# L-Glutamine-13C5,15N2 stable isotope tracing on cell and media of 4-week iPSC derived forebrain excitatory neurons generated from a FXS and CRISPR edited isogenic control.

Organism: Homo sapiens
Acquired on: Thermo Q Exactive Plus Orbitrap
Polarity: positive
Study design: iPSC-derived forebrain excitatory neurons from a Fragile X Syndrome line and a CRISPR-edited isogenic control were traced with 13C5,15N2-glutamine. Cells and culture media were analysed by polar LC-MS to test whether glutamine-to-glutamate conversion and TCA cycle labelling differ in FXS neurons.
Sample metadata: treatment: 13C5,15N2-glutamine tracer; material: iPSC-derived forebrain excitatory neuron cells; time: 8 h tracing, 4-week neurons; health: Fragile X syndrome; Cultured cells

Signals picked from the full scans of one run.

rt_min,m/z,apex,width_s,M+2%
12.54,173.129,3.9e5,20,-
12.54,505.257,3.5e5,20,-
12.54,136.106,3.5e5,16,-
12.54,101.108,2.8e5,20,-
12.54,673.344,1.6e5,17,-
12.54,157.080,1.5e5,14,-
12.54,315.200,1.5e5,17,-
12.54,84.078,1.4e5,13,-
12.54,85.078,9.1e4,19,-
12.54,582.272,8.8e4,33,-
12.54,433.203,8.5e4,20,-
12.54,402.164,7.9e4,22,-
12.54,127.123,7.6e4,93,-
12.54,237.164,7.6e4,43,-
12.54,117.139,7.5e4,109,-
12.54,689.321,7.4e4,14,-
12.54,200.128,7.1e4,164,-
12.54,192.102,7.0e4,16,-
12.54,161.092,6.1e4,40,-
12.54,87.045,5.4e4,12,-
12.54,177.102,4.3e4,12,-
12.56,368.221,9.6e5,20,-
12.56,82.066,2.4e5,22,-
12.56,143.082,2.2e5,272,-
12.56,89.098,1.8e5,19,-
12.56,375.138,1.2e5,16,-
12.56,271.143,9.9e4,29,-
12.56,235.080,9.6e4,23,-
12.56,159.100,8.4e4,20,-
12.56,108.081,7.8e4,187,-
12.56,223.169,6.6e4,52,-
12.56,400.244,6.6e4,43,-
12.59,148.110,6.5e5,19,-
12.59,153.133,5.3e5,16,-
12.59,293.218,1.7e5,14,-
12.59,260.072,1.7e5,22,-
12.59,521.234,1.4e5,22,-
12.59,337.182,1.3e5,12,-
12.59,499.253,1.2e5,14,-
12.59,130.071,9.0e4,14,-
12.59,311.035,7.8e4,25,-
12.59,134.071,7.1e4,27,-
12.59,106.066,7.0e4,13,-
12.61,527.252,2.5e5,22,-
12.61,185.069,2.4e5,20,-
12.61,192.106,2.0e5,22,-
12.61,483.276,1.9e5,20,-
12.61,435.146,1.1e5,22,-
12.61,147.055,9.6e4,19,-
12.61,174.124,8.6e4,16,-
12.61,252.138,6.6e4,12,-
12.61,381.079,6.5e4,22,-
12.61,172.112,5.9e4,83,-
12.63,147.124,1.4e5,10,-
12.63,155.127,1.4e5,16,-
12.63,94.066,1.4e5,25,-
12.63,212.085,1.1e5,33,-
12.63,132.093,1.1e5,17,-
12.63,213.094,1.0e5,25,-
12.63,105.045,9.0e4,82,-
12.63,624.301,8.0e4,22,-
12.63,137.104,7.5e4,12,-
12.63,113.060,6.9e4,19,-
12.63,423.182,6.5e4,12,-
12.66,244.098,2.9e5,30,-
12.66,99.092,2.7e5,53,-
12.66,130.082,2.6e5,9,-
12.66,85.065,8.2e4,19,-
12.66,236.073,6.5e4,23,-
12.66,205.086,5.9e4,30,-
12.66,279.101,5.4e4,20,-
12.66,340.190,5.1e4,14,-
12.66,200.237,4.6e4,12,-
12.68,234.077,9.4e5,27,-
12.68,250.051,7.4e5,26,-
12.68,435.195,2.3e5,22,-
12.68,214.099,1.3e5,29,-
12.68,600.283,8.2e4,33,-
12.68,313.176,5.2e4,22,-
12.71,233.124,4.0e5,14,-
12.71,251.135,2.9e5,33,-
12.71,267.113,1.1e5,39,-
12.71,212.087,8.8e4,9,-
12.71,545.250,7.6e4,9,-
12.71,173.092,5.6e4,97,-
12.71,166.123,5.3e4,23,-
12.73,70.066,4.3e5,14,-
12.73,226.086,1.4e5,35,-
12.73,377.162,1.4e5,14,-
12.73,225.052,6.2e4,13,-
12.73,183.113,6.1e4,53,-
12.73,209.165,5.9e4,19,-
12.73,178.059,5.4e4,27,-
12.73,314.269,5.2e4,16,-
12.73,207.107,4.6e4,12,-
12.75,75.100,6.5e5,7,-
12.75,399.157,9.5e4,32,-
12.75,236.164,9.1e4,53,-
12.75,247.043,5.5e4,12,-
12.78,136.064,9.9e4,32,-
12.78,315.039,8.9e4,10,-
12.78,186.124,7.5e4,38,-
12.78,173.165,5.9e4,25,-
12.78,211.072,5.4e4,7,-
12.80,209.075,3.1e5,38,-
12.80,231.069,3.0e5,19,-
12.80,186.944,7.5e4,13,-
12.80,187.144,5.1e4,12,-
12.83,249.067,1.8e5,16,-
12.83,266.079,1.2e5,38,-
12.83,297.041,9.0e4,14,-
12.83,83.050,6.4e4,79,-
12.83,147.078,6.0e4,12,-
12.83,87.045,5.9e4,33,-
12.83,286.237,5.1e4,19,-
12.83,290.269,4.6e4,9,-
12.85,146.092,6.8e4,20,-
12.85,192.102,6.5e4,49,-
12.85,105.103,6.1e4,19,-
12.85,168.123,5.9e4,9,-
12.85,87.056,5.9e4,17,-
12.85,78.956,4.5e4,7,-
12.85,185.165,4.3e4,10,-
12.88,396.227,3.0e5,35,-
12.88,365.188,9.4e4,17,-
12.88,189.123,8.3e4,53,-
12.88,195.113,7.9e4,23,-
12.88,127.050,5.9e4,10,-
12.88,178.035,5.1e4,12,-
12.88,222.122,4.9e4,9,-
12.88,171.138,4.1e4,14,-
12.90,191.180,6.8e4,51,-
12.90,232.169,6.7e4,23,-
12.90,259.190,6.4e4,36,-
12.90,206.190,5.4e4,23,-
12.90,212.165,4.2e4,16,-
12.92,70.066,5.4e5,7,-
12.92,124.059,1.6e5,183,-
12.92,129.074,1.1e5,55,-
12.92,343.194,1.1e5,14,-
12.92,175.151,6.8e4,12,-
12.92,137.082,5.4e4,32,-
12.92,180.086,5.4e4,12,-
12.92,137.065,5.1e4,12,-
12.92,221.074,5.0e4,14,-
12.95,175.101,3.1e5,9,-
12.95,175.098,2.2e5,22,-
12.95,175.142,2.1e5,23,-
12.95,220.086,1.2e5,6,-
12.95,365.176,9.5e4,13,-
12.95,228.171,5.4e4,30,-
12.95,326.280,4.6e4,17,-
12.95,159.157,4.6e4,7,-
12.97,388.202,1.5e5,23,-
12.97,383.217,7.3e4,23,-
12.97,198.098,7.1e4,12,-
12.97,186.112,6.8e4,26,-
12.97,203.184,4.8e4,17,-
12.97,151.035,4.4e4,12,-
13.00,387.210,3.8e5,29,-
13.00,175.103,3.5e5,16,-
13.00,235.057,2.4e5,26,-
13.02,175.125,9.6e5,16,-
13.02,180.136,8.8e4,29,-
13.02,162.112,8.0e4,69,-
13.02,143.118,7.7e4,139,-
13.02,211.108,6.5e4,20,-
13.02,74.024,4.6e4,9,-
13.04,393.194,5.5e5,20,-
13.04,213.075,4.2e5,22,-
13.04,157.108,3.5e5,25,-
13.04,371.200,2.6e5,17,-
13.04,545.325,1.7e5,10,-
13.04,589.288,9.5e4,13,-
13.04,157.145,7.0e4,20,-
13.07,86.097,8.8e5,42,-
13.07,70.066,6.1e5,17,-
13.07,238.115,4.8e5,30,-
13.07,523.342,1.3e5,12,-
13.07,201.135,1.2e5,23,-
13.07,567.306,1.1e5,17,-
13.07,138.103,8.0e4,26,-
13.07,409.157,5.6e4,14,-
13.07,182.081,5.5e4,190,-
13.07,340.268,5.3e4,12,-
13.09,83.061,7.3e5,9,-
13.09,415.176,1.8e5,22,-
13.09,254.092,1.5e5,25,-
13.09,180.074,8.9e4,26,-
13.09,397.230,8.0e4,25,-
13.09,185.128,5.4e4,23,-
13.12,175.131,2.7e5,33,-
13.12,393.181,2.2e5,19,-
13.12,257.038,8.2e4,26,-
13.12,164.093,5.7e4,14,-
13.12,174.149,5.5e4,13,-
13.14,75.100,6.6e5,20,-
13.14,179.090,3.1e5,26,-
13.14,350.234,2.8e5,16,-
13.14,114.103,1.7e5,27,-
